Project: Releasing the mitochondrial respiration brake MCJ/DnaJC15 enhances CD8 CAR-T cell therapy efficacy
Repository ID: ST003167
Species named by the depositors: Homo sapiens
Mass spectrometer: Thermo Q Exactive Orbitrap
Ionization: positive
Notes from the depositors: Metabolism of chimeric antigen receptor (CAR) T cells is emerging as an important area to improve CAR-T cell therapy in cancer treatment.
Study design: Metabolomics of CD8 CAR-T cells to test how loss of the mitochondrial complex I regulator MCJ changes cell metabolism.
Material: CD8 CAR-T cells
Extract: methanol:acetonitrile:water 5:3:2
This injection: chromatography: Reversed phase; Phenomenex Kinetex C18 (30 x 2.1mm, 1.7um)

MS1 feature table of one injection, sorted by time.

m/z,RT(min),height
183.078,0.04,1.5e4
202.144,0.04,1.4e4
182.994,0.05,1.4e4
165.983,0.05,1.4e4
114.971,0.05,1.7e4
327.008,0.05,1.7e4
239.128,0.05,1.7e4
154.942,0.05,1.2e4
214.216,0.06,1.8e4
253.216,0.06,1.7e4
329.005,0.06,1.6e4
210.933,0.06,1.6e4
611.185,0.07,1.5e4
164.144,0.07,1.3e4
99.055,0.07,1.2e4
536.165,0.09,1.6e4
198.091,0.09,1.3e4
187.133,0.10,1.7e4
209.118,0.10,1.6e4
177.164,0.10,1.6e4
146.060,0.10,1.4e4
199.097,0.11,2.0e4
201.112,0.11,1.7e4
294.206,0.11,1.6e4
165.051,0.13,2.0e5
110.009,0.13,1.5e5
317.115,0.14,1.9e5
366.913,0.14,1.6e5
306.823,0.15,1.7e5
166.934,0.15,2.0e5
220.909,0.15,1.9e5
480.698,0.15,1.8e5
150.014,0.15,1.6e5
298.818,0.16,2.0e5
271.965,0.16,1.9e5
412.738,0.16,1.8e5
446.670,0.16,1.9e5
520.895,0.16,1.8e5
506.626,0.16,1.7e5
364.916,0.16,1.5e5
719.022,0.16,1.5e5
661.064,0.17,2.0e5
538.705,0.17,1.9e5
634.862,0.17,1.9e5
603.105,0.17,1.8e5
554.875,0.17,1.6e5
110.071,0.17,1.0e5
366.826,0.18,1.9e5
144.102,0.18,1.8e5
145.108,0.18,1.3e5
88.075,0.19,1.8e5
120.065,0.19,1.6e5
101.071,0.19,1.3e5
360.055,0.19,1.9e5
183.975,0.19,1.7e5
221.096,0.19,1.7e5
384.845,0.19,1.7e5
241.031,0.19,1.4e5
350.984,0.19,1.3e5
203.150,0.19,1.3e5
532.942,0.20,1.9e5
140.011,0.20,1.9e5
152.037,0.20,1.6e5
512.780,0.20,1.3e5
145.049,0.20,1.2e5
200.103,0.20,1.1e5
414.803,0.20,1.1e5
127.039,0.20,9.6e4
375.030,0.20,8.7e4
427.095,0.20,5.9e4
356.185,0.20,1.4e5
174.087,0.20,9.9e4
446.053,0.20,8.7e4
444.056,0.20,8.6e4
497.059,0.20,6.7e4
290.873,0.20,4.9e4
411.865,0.21,1.3e5
467.808,0.21,1.2e5
468.816,0.21,1.2e5
218.943,0.21,1.1e5
713.066,0.21,7.5e4
436.879,0.21,6.8e4
347.156,0.21,6.2e4
346.009,0.21,5.3e4
448.050,0.21,5.1e4
376.848,0.21,4.9e4
177.044,0.21,4.5e4
436.866,0.21,4.0e4
416.872,0.21,1.7e5
367.959,0.21,1.6e5
438.854,0.21,1.2e5
267.127,0.21,9.4e4
261.185,0.21,8.1e4
140.068,0.21,7.0e4
340.047,0.21,6.8e4
311.117,0.21,6.0e4
336.906,0.21,5.6e4
206.089,0.21,5.5e4
293.945,0.21,4.0e4
160.060,0.21,3.8e4
149.030,0.21,3.8e4
334.918,0.21,3.4e4
586.169,0.22,1.7e5
128.071,0.22,1.1e5
189.123,0.22,1.1e5
156.102,0.22,6.8e4
191.935,0.22,5.3e4
170.914,0.22,5.0e4
224.063,0.22,3.3e4
151.087,0.22,3.2e4
111.044,0.22,3.0e4
280.139,0.22,1.9e5
86.096,0.22,1.6e5
332.562,0.22,9.4e4
196.961,0.22,9.3e4
109.076,0.22,9.3e4
154.942,0.22,9.2e4
338.050,0.22,9.2e4
364.065,0.22,8.5e4
224.128,0.22,5.1e4
95.060,0.22,4.2e4
393.050,0.22,3.2e4
350.859,0.22,3.0e4
208.888,0.22,3.0e4
385.823,0.22,2.8e4
445.826,0.23,1.9e5
332.885,0.23,1.5e5
430.861,0.23,1.5e5
277.175,0.23,1.5e5
219.098,0.23,1.4e5
446.834,0.23,1.2e5
354.867,0.23,1.1e5
252.918,0.23,1.1e5
373.911,0.23,8.5e4
124.039,0.23,8.3e4
383.826,0.23,8.1e4
172.952,0.23,7.8e4
227.200,0.23,7.5e4
452.843,0.23,7.1e4
414.884,0.23,6.5e4
346.862,0.23,6.2e4
188.880,0.23,5.3e4
234.908,0.23,4.8e4
161.096,0.23,4.7e4
127.075,0.23,4.6e4
713.314,0.23,4.6e4
188.925,0.23,4.6e4
173.081,0.23,4.5e4
214.939,0.23,3.6e4
294.905,0.23,3.6e4
293.906,0.23,3.0e4
231.904,0.24,1.1e5
206.891,0.24,8.8e4
350.895,0.24,6.3e4
162.076,0.24,5.9e4
274.900,0.24,4.6e4
149.017,0.24,4.3e4
126.055,0.24,4.3e4
256.940,0.24,4.0e4
356.865,0.24,4.0e4
342.044,0.24,3.8e4
127.112,0.24,3.2e4
277.967,0.24,3.2e4
196.933,0.24,3.0e4
276.899,0.24,2.6e4
152.071,0.24,1.7e5
297.094,0.24,1.4e5
215.016,0.24,1.3e5
134.060,0.24,1.1e5
294.101,0.24,8.2e4
131.082,0.24,4.6e4
266.895,0.24,2.3e4
281.946,0.25,1.9e5
171.076,0.25,1.3e5
138.055,0.25,6.9e4
263.110,0.25,4.0e4
125.071,0.25,1.2e5
241.154,0.25,1.0e5
322.972,0.25,6.8e4
114.055,0.25,6.2e4
248.149,0.25,4.6e4
171.101,0.25,4.3e4
126.066,0.25,3.1e4
135.117,0.25,2.7e4
235.169,0.26,1.2e5
320.134,0.26,8.1e4
213.123,0.26,7.7e4
272.930,0.26,5.5e4
151.028,0.26,4.5e4
167.034,0.26,4.2e4
143.082,0.26,4.0e4
95.049,0.27,2.0e5
212.143,0.27,1.9e5
226.045,0.27,1.9e5
318.005,0.27,1.8e5
344.134,0.27,1.3e5
121.065,0.27,1.1e5
158.081,0.27,8.3e4
322.077,0.27,7.5e4
255.232,0.27,7.4e4
174.149,0.27,6.4e4
289.911,0.27,5.9e4
188.092,0.27,5.5e4
241.216,0.27,5.5e4
223.963,0.27,5.0e4
225.043,0.27,4.8e4
239.935,0.27,4.8e4
357.934,0.27,4.0e4
282.004,0.27,3.8e4
225.148,0.27,3.5e4
249.185,0.27,3.5e4
223.169,0.27,3.5e4
108.081,0.27,3.2e4
213.941,0.27,3.2e4
215.139,0.27,2.6e4
221.998,0.28,1.7e5
366.003,0.28,1.4e5
170.092,0.28,1.3e5
216.054,0.28,1.2e5
268.025,0.28,1.1e5
133.099,0.28,1.1e5
217.082,0.28,9.1e4
232.027,0.28,8.8e4
286.036,0.28,8.8e4
305.980,0.28,8.2e4
317.116,0.28,5.8e4
176.066,0.28,5.6e4
265.021,0.28,5.6e4
234.065,0.28,5.1e4
387.984,0.28,4.6e4
230.139,0.28,3.3e4
127.087,0.28,3.2e4
325.024,0.28,1.3e5
166.050,0.28,1.1e5
354.079,0.28,1.1e5
257.081,0.28,7.9e4
95.085,0.28,7.1e4
174.113,0.28,5.8e4
388.177,0.28,5.2e4
98.060,0.28,4.5e4
155.070,0.28,4.1e4
258.133,0.28,3.3e4
153.066,0.28,2.9e4
275.934,0.29,1.7e5
89.060,0.29,1.7e5
146.081,0.29,1.5e5
153.041,0.29,1.2e5
104.070,0.29,6.1e4
179.991,0.29,5.1e4
259.957,0.29,4.3e4
115.087,0.29,3.9e4
378.191,0.29,3.4e4
534.327,0.29,2.9e4
168.077,0.29,2.8e4
149.132,0.29,2.3e4
149.940,0.30,1.3e5
159.113,0.30,1.0e5
144.066,0.30,8.3e4
172.097,0.30,8.1e4
199.169,0.30,7.5e4
112.076,0.30,7.5e4
142.086,0.30,6.3e4
177.055,0.30,5.5e4
210.113,0.30,4.8e4
262.165,0.30,4.1e4
178.123,0.30,4.0e4
115.957,0.30,3.8e4
165.077,0.30,3.5e4
112.062,0.30,3.2e4
153.127,0.30,2.9e4
167.143,0.30,2.1e4
102.091,0.30,1.7e5
271.074,0.30,1.2e5
200.092,0.30,8.7e4
122.096,0.30,7.2e4
164.071,0.30,2.9e4
127.050,0.31,1.9e5
270.933,0.31,1.3e5
185.154,0.31,5.9e4
190.107,0.31,5.0e4
171.102,0.31,4.8e4
138.091,0.31,3.8e4
154.086,0.31,3.6e4
300.983,0.31,2.9e4
267.097,0.32,1.8e5
328.139,0.32,1.6e5
186.112,0.32,6.0e4
99.044,0.32,5.7e4
151.937,0.32,4.5e4
158.003,0.32,4.3e4
125.096,0.32,3.8e4
181.979,0.32,3.6e4
172.170,0.32,3.2e4
167.070,0.32,3.1e4
135.080,0.32,2.7e4
121.028,0.32,1.8e5
167.083,0.32,1.6e5
95.049,0.32,1.0e5
91.054,0.32,9.3e4
146.060,0.32,7.5e4
93.070,0.32,7.0e4
148.076,0.32,5.8e4
130.065,0.32,3.1e4
192.102,0.32,2.8e4
175.087,0.32,2.8e4
133.086,0.33,1.7e5
227.103,0.33,1.2e5
185.118,0.33,2.8e4
225.185,0.33,2.3e4
154.967,0.33,2.2e4
177.958,0.33,1.6e5
312.132,0.33,1.4e5
550.217,0.33,9.1e4
254.160,0.33,5.9e4
124.076,0.33,5.4e4
412.175,0.33,4.0e4
188.128,0.33,3.4e4
568.311,0.33,2.7e4
131.930,0.34,2.0e5
154.123,0.34,2.0e4
230.140,0.34,2.0e4
173.129,0.35,6.8e4
235.960,0.35,5.3e4
237.185,0.35,2.2e4
263.102,0.35,1.7e5
110.060,0.35,1.1e5
96.044,0.35,9.6e4
245.092,0.35,7.8e4
174.055,0.35,6.8e4
157.076,0.35,4.7e4
203.082,0.35,4.6e4
221.092,0.35,3.7e4
158.981,0.35,3.3e4
153.102,0.35,3.1e4
120.966,0.35,2.6e4
111.055,0.36,1.1e5
210.076,0.36,9.6e4
156.984,0.36,8.4e4
179.092,0.36,8.4e4
113.071,0.36,5.8e4
198.011,0.36,5.4e4
172.153,0.36,3.5e4
200.008,0.36,1.7e4
258.170,0.37,1.1e5
316.961,0.37,6.7e4
137.071,0.37,3.9e4
150.113,0.37,3.6e4
197.117,0.37,2.9e4
141.007,0.37,2.7e4
168.102,0.37,2.5e4
249.012,0.37,2.5e4
208.133,0.37,2.1e4
177.127,0.37,2.0e4
165.128,0.37,1.9e4
294.206,0.37,1.9e4
235.916,0.37,1.7e4
256.175,0.37,1.6e5
203.007,0.37,1.6e5
485.358,0.37,7.9e4
232.961,0.37,7.9e4
264.990,0.37,5.3e4
201.985,0.37,4.1e4
228.899,0.37,4.0e4
299.914,0.37,3.4e4
354.915,0.37,3.1e4
222.112,0.37,2.8e4
625.237,0.37,2.6e4
275.960,0.37,2.5e4
269.247,0.37,2.0e4
133.927,0.38,6.5e4
280.962,0.38,5.6e4
211.988,0.38,3.3e4
271.227,0.39,2.0e4
129.102,0.39,2.0e4
227.175,0.39,1.3e5
213.185,0.39,5.7e4
186.034,0.39,5.7e4
266.160,0.39,3.8e4
157.086,0.39,3.2e4
148.019,0.39,2.1e4
129.055,0.39,1.7e4
149.017,0.40,4.3e4
143.073,0.40,1.9e5
142.065,0.40,1.5e5
117.057,0.40,1.4e5
356.993,0.40,1.4e5
294.993,0.40,1.4e5
160.076,0.40,1.3e5
249.061,0.40,1.2e5
130.065,0.40,9.2e4
115.054,0.40,8.2e4
186.185,0.40,3.9e4
210.128,0.40,3.1e4
229.118,0.40,2.9e4
434.170,0.40,2.0e4
100.011,0.40,1.9e4
194.154,0.40,1.9e4
187.046,0.40,1.7e4
223.096,0.41,1.5e5
127.039,0.41,1.2e5
